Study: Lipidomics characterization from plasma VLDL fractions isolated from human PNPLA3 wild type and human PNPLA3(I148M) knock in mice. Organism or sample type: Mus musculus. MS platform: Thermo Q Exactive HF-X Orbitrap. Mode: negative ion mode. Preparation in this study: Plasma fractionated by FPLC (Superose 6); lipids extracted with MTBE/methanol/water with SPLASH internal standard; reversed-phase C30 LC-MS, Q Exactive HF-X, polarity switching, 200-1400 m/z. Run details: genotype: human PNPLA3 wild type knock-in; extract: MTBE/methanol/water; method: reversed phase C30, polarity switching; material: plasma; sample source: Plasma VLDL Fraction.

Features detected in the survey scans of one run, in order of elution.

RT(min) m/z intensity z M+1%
22.97 390.871 8.0e4 - -
22.99 276.104 8.6e4 - -
22.99 229.937 6.6e4 - -
23.00 514.922 1.3e5 - -
23.00 229.051 1.3e5 - -
23.00 269.140 1.1e5 - -
23.02 456.898 1.1e5 - -
23.02 854.963 1.1e5 - -
23.02 357.117 9.7e4 - -
23.02 248.827 9.5e4 - -
23.03 458.895 9.7e4 - -
23.03 744.599 8.7e4 - -
23.03 681.640 8.2e4 - -
23.08 262.989 1.1e5 - -
23.08 230.041 1.0e5 - -
23.08 362.876 9.2e4 - -
23.08 586.903 9.0e4 - -
23.08 710.650 8.7e4 - -
23.08 213.099 8.1e4 - -
23.08 494.970 7.0e4 - -
23.09 300.082 1.3e5 - -
23.09 250.160 1.0e5 - -
23.09 557.503 9.1e4 - -
23.10 551.542 1.1e5 - -
23.10 331.113 9.3e4 - -
23.12 301.526 8.6e4 - -
23.12 339.201 7.9e4 - -
23.12 356.981 6.2e4 - -
23.13 756.945 1.2e5 - -
23.13 572.888 9.6e4 - -
23.13 219.109 7.1e4 - -
23.15 807.780 9.5e4 - -
23.15 649.651 7.9e4 - -
23.15 510.497 7.4e4 - -
23.16 522.910 1.0e5 - -
23.16 323.036 8.7e4 - -
23.16 506.873 8.4e4 - -
23.16 691.698 8.3e4 - -
23.16 635.636 8.3e4 - -
23.16 585.535 7.5e4 - -
23.18 544.967 1.1e5 - -
23.18 276.104 1.0e5 - -
23.18 249.023 8.9e4 - -
23.18 201.113 5.7e4 - -
23.19 724.690 1.3e5 - -
23.21 264.934 1.1e5 - -
23.21 570.890 1.1e5 - -
23.21 384.084 9.1e4 - -
23.21 227.115 7.8e4 - -
23.21 258.121 6.9e4 - -
23.22 439.889 1.2e5 - -
23.22 467.949 1.0e5 - -
23.22 399.960 8.7e4 - -
23.22 203.020 8.2e4 - -
23.24 594.964 1.2e5 - -
23.24 508.894 7.5e4 - -
23.25 348.870 2.1e5 - -
23.25 663.668 6.9e4 - -
23.25 568.891 6.5e4 - -
23.26 304.127 1.0e5 - -
23.26 529.472 7.7e4 - -
23.28 891.875 1.1e5 - -
23.28 556.871 1.1e5 - -
23.28 257.939 1.0e5 - -
23.28 385.135 6.7e4 - -
23.28 919.906 6.0e4 - -
23.28 294.953 5.7e4 - -
23.29 504.876 7.6e4 - -
23.29 300.976 7.4e4 - -
23.29 427.106 6.8e4 - -
23.31 236.930 1.1e5 - -
23.31 702.588 1.1e5 - -
23.31 262.124 1.0e5 - -
23.31 237.088 9.4e4 - -
23.31 579.572 7.9e4 - -
23.31 383.353 7.9e4 - -
23.32 426.951 1.0e5 - -
23.32 574.885 6.6e4 - -
23.34 248.830 1.1e5 - -
23.34 727.601 8.8e4 - -
23.34 262.989 7.8e4 - -
23.35 751.718 1.6e5 - -
23.35 248.730 1.4e5 - -
23.35 544.967 9.9e4 - -
23.35 535.936 7.8e4 - -
23.35 341.108 7.4e4 - -
23.37 621.620 8.4e4 - -
23.37 255.110 8.0e4 - -
23.37 200.919 7.6e4 - -
23.37 266.910 7.4e4 - -
23.38 294.179 9.8e4 - -
23.38 467.948 9.1e4 - -
23.38 202.918 6.6e4 - -
23.38 646.856 6.4e4 - -
23.40 586.838 1.3e5 - -
23.40 402.985 9.4e4 - -
23.40 427.156 7.0e4 - -
23.40 468.898 6.3e4 - -
23.40 440.420 6.2e4 - -
23.43 572.888 7.6e4 - -
23.44 286.116 1.2e5 - -
23.44 249.150 1.0e5 - -
23.45 570.890 8.4e4 - -
23.47 723.687 1.9e5 - -
23.47 472.936 1.0e5 - -
23.47 920.953 6.4e4 - -
23.48 311.169 1.7e5 - -
23.48 367.907 1.1e5 - -
23.48 344.091 1.1e5 - -
23.48 247.094 1.1e5 - -
23.48 511.474 9.9e4 - -
23.48 756.946 9.7e4 - -
23.48 539.505 8.4e4 - -
23.50 593.589 9.9e4 - -
23.50 468.450 7.8e4 - -
23.50 365.135 7.8e4 - -
23.50 208.072 6.7e4 - -
23.51 221.154 1.2e5 - -
23.51 426.985 1.0e5 - -
23.51 247.795 9.1e4 - -
23.51 620.865 8.7e4 - -
23.51 229.937 7.6e4 - -
23.53 257.940 1.1e5 - -
23.53 378.919 1.0e5 - -
23.53 200.919 9.2e4 - -
23.53 535.935 7.1e4 - -
23.53 486.952 6.6e4 - -
23.54 386.130 1.1e5 - -
23.54 565.557 1.1e5 - -
23.54 521.915 8.7e4 - -
23.56 399.960 8.6e4 - -
23.56 300.976 8.5e4 - -
23.57 237.088 6.4e4 - -
23.57 390.870 6.2e4 - -
23.59 202.918 1.2e5 - -
23.59 472.937 9.7e4 - -
23.60 329.158 1.6e5 - -
23.60 891.874 1.1e5 - -
23.60 529.471 7.6e4 - -
23.61 752.721 7.8e4 - -
23.61 588.835 7.1e4 - -
23.63 508.893 1.2e5 - -
23.63 737.581 1.1e5 - -
23.63 358.087 1.0e5 - -
23.63 294.180 9.4e4 - -
23.63 466.945 9.2e4 - -
23.63 570.517 6.5e4 - -
23.64 498.785 1.9e5 - -
23.64 440.420 8.6e4 - -
23.64 494.971 8.5e4 - -
23.64 651.630 7.9e4 - -
23.64 744.598 7.7e4 - -
23.64 454.435 7.4e4 - -
23.64 427.106 6.9e4 - -
23.66 570.890 1.0e5 - -
23.66 258.121 6.6e4 - -
23.67 385.939 1.1e5 - -
23.67 852.964 8.5e4 - -
23.69 248.830 1.2e5 - -
23.69 314.109 1.1e5 - -
23.69 544.967 1.0e5 - -
23.69 300.132 7.0e4 - -
23.70 231.049 1.2e5 - -
23.70 542.486 9.8e4 - -
23.70 250.160 9.8e4 - -
23.72 276.104 9.3e4 - -
23.72 578.870 9.2e4 - -
23.72 205.052 6.5e4 - -
23.72 394.976 6.1e4 - -
23.73 486.424 9.4e4 - -
23.75 341.158 1.1e5 - -
23.75 426.985 7.7e4 - -
23.75 239.129 6.8e4 - -
23.76 241.095 1.4e5 - -
23.76 506.872 9.6e4 - -
23.76 221.154 9.2e4 - -
23.76 384.084 5.6e4 - -
23.78 224.879 1.5e5 - -
23.78 247.094 1.1e5 - -
23.78 315.082 1.0e5 - -
23.78 308.917 9.2e4 - -
23.78 266.910 7.4e4 - -
23.78 301.525 7.2e4 - -
23.79 606.848 9.4e4 - -
23.79 807.781 7.4e4 - -
23.79 586.903 6.8e4 - -
23.80 838.949 1.4e5 - -
23.80 508.895 8.3e4 - -
23.80 522.911 7.1e4 - -
23.82 466.945 1.2e5 - -
23.82 492.856 1.1e5 - -
23.82 514.454 9.7e4 - -
23.83 294.179 1.2e5 - -
23.83 427.107 7.6e4 - -
23.85 427.157 7.8e4 - -
23.86 367.907 1.2e5 - -
23.86 250.160 1.0e5 - -
23.86 572.888 1.0e5 - -
23.86 358.087 9.7e4 - -
23.86 620.864 9.2e4 - -
23.86 570.517 8.6e4 - -
23.86 203.021 7.9e4 - -
23.86 402.984 7.0e4 - -
23.86 534.930 6.3e4 - -
23.88 236.930 1.4e5 - -
23.88 292.090 1.3e5 - -
23.88 625.577 1.2e5 - -
23.88 333.939 9.2e4 - -
23.88 371.169 9.2e4 - -
23.88 204.970 7.8e4 - -
23.91 594.964 9.1e4 - -
23.91 221.154 7.7e4 - -
23.91 249.220 7.2e4 - -
23.92 439.889 9.9e4 - -
23.92 202.918 9.0e4 - -
23.92 454.435 7.9e4 - -
23.92 507.876 7.4e4 - -
23.94 814.602 1.8e5 - -
23.94 557.834 1.6e5 - -
23.94 793.630 1.2e5 - -
23.94 578.870 8.1e4 - -
23.95 713.621 1.2e5 - -
23.95 200.919 1.2e5 - -
23.95 593.588 9.6e4 - -
23.95 579.573 8.8e4 - -
23.95 544.967 7.8e4 - -
23.95 435.894 6.6e4 - -
23.96 743.596 1.3e5 - -
23.96 719.587 1.0e5 - -
23.96 386.130 1.0e5 - -
23.96 303.132 9.0e4 - -
23.96 891.874 8.9e4 - -
23.96 257.940 8.5e4 - -
23.96 362.876 8.4e4 - -
23.96 510.498 6.4e4 - -
23.98 331.113 9.9e4 - -
23.98 315.142 8.0e4 - -
23.98 724.874 6.3e4 - -
23.99 482.466 9.2e4 - -
23.99 208.049 8.0e4 - -
24.01 414.125 1.6e5 - -
24.01 542.855 1.0e5 - -
24.01 542.486 8.9e4 - -
24.01 286.116 8.4e4 - -
24.01 401.926 7.6e4 - -
24.04 248.938 1.6e5 - -
24.04 301.525 8.4e4 - -
24.04 737.581 8.4e4 - -
24.04 584.907 6.8e4 - -
24.05 854.961 7.9e4 - -
24.05 212.911 6.9e4 - -
24.07 500.906 1.3e5 - -
24.07 247.094 1.1e5 - -
24.07 229.937 8.9e4 - -
24.07 457.167 8.8e4 - -
24.07 468.451 8.8e4 - -
24.07 556.872 7.4e4 - -
24.08 250.981 1.5e5 - -
24.08 344.091 9.9e4 - -
24.11 384.083 1.1e5 - -
24.11 426.985 8.2e4 - -
24.11 508.894 7.2e4 - -
24.13 219.098 8.5e4 - -
24.14 399.960 1.1e5 - -
24.14 472.936 9.3e4 - -
24.15 224.880 1.7e5 - -
24.15 467.948 1.0e5 - -
24.15 653.609 7.7e4 - -
24.17 248.730 1.4e5 - -
24.17 244.107 1.1e5 - -
24.17 756.946 9.7e4 - -
24.17 243.103 9.2e4 - -
24.17 486.423 8.9e4 - -
24.17 253.089 8.5e4 - -
24.17 490.859 6.5e4 - -
24.18 807.780 8.8e4 - -
24.20 278.111 1.4e5 - -
24.20 378.918 8.3e4 - -
24.20 485.161 7.2e4 - -
24.20 510.497 6.8e4 - -
24.20 548.883 6.7e4 - -
24.21 231.048 1.0e5 - -
24.21 752.722 8.5e4 - -
24.23 213.099 1.0e5 - -
24.23 521.914 8.1e4 - -
24.23 529.472 8.1e4 - -
24.24 427.156 1.2e5 - -
24.24 247.094 1.1e5 - -
24.24 361.149 8.2e4 - -
24.24 472.912 6.7e4 - -
24.26 702.588 1.5e5 - -
24.26 358.087 9.9e4 - -
24.26 586.838 9.6e4 - -
24.26 286.116 7.9e4 - -
24.27 737.581 9.6e4 - -
24.27 375.164 6.0e4 - -
24.29 313.047 1.0e5 - -
24.29 250.964 1.0e5 - -
24.29 200.919 8.5e4 - -
24.29 323.036 7.8e4 - -
24.29 325.034 7.7e4 - -
24.30 262.990 8.6e4 - -
24.30 257.939 8.6e4 - -
24.31 333.938 9.4e4 - -
24.31 522.911 8.1e4 - -
24.33 551.541 9.4e4 - -
24.33 852.964 9.3e4 - -
24.33 276.103 9.2e4 - -
24.33 212.987 5.6e4 - -
24.34 334.998 9.6e4 - -
24.34 506.872 7.6e4 - -
24.36 248.937 1.5e5 - -
24.36 371.902 1.2e5 - -
24.36 208.072 7.3e4 - -
24.37 458.895 1.0e5 - -
24.37 625.577 9.9e4 - -
24.39 378.918 1.2e5 - -
24.39 248.829 1.1e5 - -
24.39 565.557 9.7e4 - -
24.40 384.083 1.1e5 - -
24.40 588.835 8.9e4 - -
24.40 426.985 8.7e4 - -
24.40 710.649 8.7e4 - -
24.40 239.129 7.8e4 - -
24.42 257.126 1.2e5 - -
24.43 756.945 1.1e5 - -
24.43 426.951 1.1e5 - -
24.43 468.451 8.3e4 - -
24.43 456.898 7.6e4 - -
24.43 444.973 7.2e4 - -
24.45 346.872 1.8e5 - -
24.45 276.104 9.9e4 - -
24.45 429.136 7.4e4 - -
24.46 236.106 1.1e5 - -
24.46 269.140 6.9e4 - -
24.49 358.087 9.6e4 - -
24.49 472.936 9.4e4 - -
24.49 618.868 6.2e4 - -
24.50 287.070 1.2e5 - -
24.52 248.830 9.8e4 - -
24.52 835.813 8.8e4 - -
24.52 255.110 7.4e4 - -
24.56 300.082 1.2e5 - -
24.56 426.985 9.6e4 - -
24.56 356.979 6.7e4 - -
24.56 303.132 6.2e4 - -
24.58 514.922 1.4e5 - -
24.58 594.964 1.4e5 - -
24.58 556.871 1.1e5 - -
24.58 522.911 8.7e4 - -
24.58 486.952 8.7e4 - -
24.59 724.690 1.2e5 - -
24.59 606.849 1.1e5 - -
24.59 807.780 9.4e4 - -
24.59 375.164 9.3e4 - -
24.59 323.036 6.5e4 - -
24.61 482.467 8.0e4 - -
24.62 236.930 1.3e5 - -
24.62 264.934 1.0e5 - -
24.62 467.948 9.3e4 - -
24.62 228.982 6.7e4 - -
24.64 572.888 1.3e5 - -
24.64 625.577 1.1e5 - -
24.64 231.048 1.1e5 - -
24.64 719.587 8.8e4 - -
24.64 727.601 5.6e4 - -
24.65 507.208 2.0e5 - -
24.65 793.630 1.3e5 - -
24.65 287.069 1.3e5 - -
24.65 249.118 1.1e5 - -
24.65 262.990 1.0e5 - -
24.65 508.894 7.7e4 - -
24.65 241.144 7.2e4 - -
24.66 511.474 1.0e5 - -
24.66 327.093 1.0e5 - -
24.66 262.124 1.0e5 - -
24.66 1029.874 8.7e4 - -
24.66 333.938 8.5e4 - -
24.66 496.483 6.6e4 - -
24.66 539.506 6.6e4 - -
24.68 238.932 1.5e5 - -
24.68 544.967 1.1e5 - -
24.68 315.082 1.1e5 - -
24.68 620.865 1.1e5 - -
24.68 399.960 1.0e5 - -
24.68 458.895 9.6e4 - -
24.68 229.937 7.5e4 - -
24.68 401.926 5.1e4 - -
24.69 317.966 1.4e5 - -
24.69 713.621 1.1e5 - -
24.69 276.104 8.7e4 - -
24.69 752.722 8.3e4 - -
24.69 494.971 6.8e4 - -
24.71 402.985 6.6e4 - -
24.74 219.098 1.1e5 - -
24.74 586.838 8.5e4 - -
24.75 498.785 1.5e5 - -
24.75 248.827 1.1e5 - -
24.75 514.455 1.1e5 - -
24.75 486.423 9.9e4 - -
